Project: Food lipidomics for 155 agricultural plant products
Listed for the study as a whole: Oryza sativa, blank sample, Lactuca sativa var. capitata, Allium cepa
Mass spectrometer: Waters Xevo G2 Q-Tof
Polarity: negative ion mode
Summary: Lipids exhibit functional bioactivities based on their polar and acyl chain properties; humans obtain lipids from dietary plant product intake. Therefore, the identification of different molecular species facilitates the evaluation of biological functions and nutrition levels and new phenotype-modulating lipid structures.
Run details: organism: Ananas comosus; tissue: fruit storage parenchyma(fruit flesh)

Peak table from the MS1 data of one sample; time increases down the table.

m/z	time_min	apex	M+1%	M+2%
384.162	2.90	2.2e2	-	-
221.842	2.91	6.7e2	-	-
191.023	2.92	5.6e2	-	-
897.465	2.92	5.2e2	-	-
835.458	2.92	5.0e2	-	-
107.025	2.93	3.4e2	-	-
123.058	2.93	2.6e2	-	-
144.882	2.93	4.5e2	-	-
199.805	2.93	3.5e2	-	-
177.913	2.93	4.0e2	-	-
776.459	2.93	2.9e2	-	-
219.842	2.95	3.8e2	-	-
221.846	2.96	6.4e2	-	-
200.859	2.96	3.4e2	-	-
101.934	2.96	1.9e2	-	-
195.809	2.96	6.4e2	-	-
318.717	2.96	2.5e2	-	-
897.474	2.97	3.6e2	-	-
257.821	2.97	3.4e2	-	-
134.893	2.97	2.9e2	-	-
136.054	2.97	2.7e2	-	-
111.007	2.97	2.0e2	-	-
111.012	2.98	6.4e2	-	-
324.717	2.98	4.5e2	-	-
281.249	2.98	4.8e2	-	-
255.823	2.98	3.8e2	-	-
142.880	2.99	4.1e2	-	-
160.841	2.99	2.6e2	-	-
320.722	3.00	3.8e2	-	-
221.843	3.01	5.3e2	-	-
257.880	3.01	2.3e2	-	-
106.040	3.01	1.9e2	-	-
320.716	3.02	5.0e2	-	-
199.803	3.02	4.2e2	-	-
221.903	3.02	4.3e2	-	-
123.056	3.03	2.1e2	-	-
324.711	3.03	2.6e2	-	-
225.797	3.03	1.9e2	-	-
144.931	3.04	2.1e2	-	-
134.893	3.04	2.5e2	-	-
